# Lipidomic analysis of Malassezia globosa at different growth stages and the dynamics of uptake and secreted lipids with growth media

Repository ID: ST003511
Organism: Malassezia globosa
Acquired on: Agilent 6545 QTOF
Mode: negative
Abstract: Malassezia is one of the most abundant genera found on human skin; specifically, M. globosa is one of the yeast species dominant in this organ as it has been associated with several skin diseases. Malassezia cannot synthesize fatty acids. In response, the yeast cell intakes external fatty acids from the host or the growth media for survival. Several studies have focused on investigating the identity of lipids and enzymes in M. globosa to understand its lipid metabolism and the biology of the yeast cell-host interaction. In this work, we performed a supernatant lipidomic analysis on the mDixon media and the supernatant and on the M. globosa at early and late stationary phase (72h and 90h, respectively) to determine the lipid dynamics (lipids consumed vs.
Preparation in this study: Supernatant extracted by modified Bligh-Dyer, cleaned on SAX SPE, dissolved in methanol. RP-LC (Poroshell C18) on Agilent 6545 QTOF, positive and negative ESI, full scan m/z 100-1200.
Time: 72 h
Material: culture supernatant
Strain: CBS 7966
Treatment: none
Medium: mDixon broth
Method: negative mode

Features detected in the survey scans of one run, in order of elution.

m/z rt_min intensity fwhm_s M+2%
129.005 18.52 9.5e2 2 -
428.307 18.53 1.1e3 25 -
145.049 18.53 1.1e3 6 -
102.005 18.53 9.9e2 20 -
415.321 18.54 1.3e3 36 -
170.833 18.54 1.1e3 8 -
218.052 18.55 1.1e3 7 -
309.174 18.56 9.9e2 2 -
173.008 18.56 9.4e2 11 -
174.024 18.56 1.1e3 15 -
501.324 18.56 1.0e3 5 -
247.023 18.57 1.0e3 15 -
340.205 18.58 9.5e2 6 -
177.001 18.58 9.1e2 25 -
220.027 18.59 1.1e3 1 -
248.025 18.59 1.5e3 3 -
219.029 18.59 1.3e3 6 -
118.996 18.60 1.6e3 4 -
235.023 18.60 1.5e3 4 -
234.026 18.61 1.3e3 9 -
216.016 18.61 9.5e2 10 -
132.013 18.62 1.9e3 4 -
490.318 18.62 9.9e2 16 -
478.320 18.62 1.0e3 4 -
217.035 18.63 9.3e2 5 -
149.005 18.63 1.2e3 14 -
128.002 18.64 1.1e3 6 -
182.988 18.64 9.6e2 16 -
193.011 18.65 1.0e3 4 -
148.007 18.66 9.8e2 5 -
104.001 18.67 1.5e3 3 -
134.865 18.67 1.1e3 5 -
472.385 18.68 9.4e2 8 -
502.326 18.69 1.2e3 10 -
174.024 18.69 1.1e3 3 -
221.024 18.71 9.3e2 3 -
192.015 18.72 1.0e3 9 -
172.008 18.73 1.1e3 3 -
163.003 18.73 1.2e3 5 -
312.174 18.74 9.1e2 4 -
1027.868 18.75 1.0e3 10 -
218.053 18.77 9.8e2 9 -
161.005 18.78 1.2e3 3 -
231.014 18.78 1.0e3 3 -
1380.323 18.78 9.4e2 2 -
1375.322 18.79 1.7e3 5 -
232.013 18.79 1.4e3 6 -
543.318 18.79 1.3e3 2 -
457.300 18.79 1.2e3 8 -
233.009 18.80 1.8e3 7 -
533.313 18.80 1.0e3 5 -
187.004 18.81 2.1e3 11 -
1376.321 18.81 2.0e3 4 64
186.007 18.81 1.5e3 7 -
542.320 18.81 1.0e3 8 -
204.997 18.81 9.5e2 5 -
265.148 18.82 1.5e3 13 -
452.296 18.83 1.1e3 12 -
825.630 18.84 1.3e3 1 -
461.329 18.84 1.2e3 2 -
168.836 18.84 1.2e3 3 -
118.996 18.87 1.4e3 9 -
558.334 18.87 1.1e3 5 -
1348.274 18.87 1.3e3 5 38
1233.280 18.87 1.2e3 4 -
217.014 18.87 9.1e2 3 -
1345.273 18.88 1.6e3 6 92
248.971 18.88 1.2e3 15 -
156.014 18.88 1.2e3 3 -
1232.281 18.89 9.6e2 5 -
297.048 18.89 1.1e3 5 -
247.024 18.90 1.2e3 2 -
340.204 18.90 1.2e3 6 -
201.022 18.91 9.7e2 11 -
207.011 18.92 1.3e3 4 -
453.291 18.92 1.0e3 10 -
128.998 18.93 1.3e3 8 -
487.369 18.93 9.5e2 3 -
102.005 18.93 1.4e3 5 -
163.003 18.94 1.4e3 14 -
145.048 18.94 1.3e3 6 -
116.025 18.94 1.0e3 1 -
162.007 18.96 1.1e3 4 -
309.174 18.98 1.1e3 14 -
142.925 18.98 9.5e2 2 -
116.928 18.99 1.4e3 4 -
207.010 18.99 1.2e3 4 -
248.024 19.01 9.9e2 11 -
132.013 19.02 1.5e3 3 -
713.623 19.02 9.3e2 5 -
205.052 19.02 9.1e2 17 -
172.008 19.04 1.2e3 2 -
105.017 19.05 1.1e3 9 -
217.012 19.05 1.0e3 6 -
1217.139 19.05 1.1e3 4 -
1218.136 19.07 1.4e3 6 57
1217.135 19.07 9.2e2 10 -
297.155 19.07 9.1e2 6 -
112.007 19.09 1.4e3 4 -
335.013 19.09 1.1e3 7 -
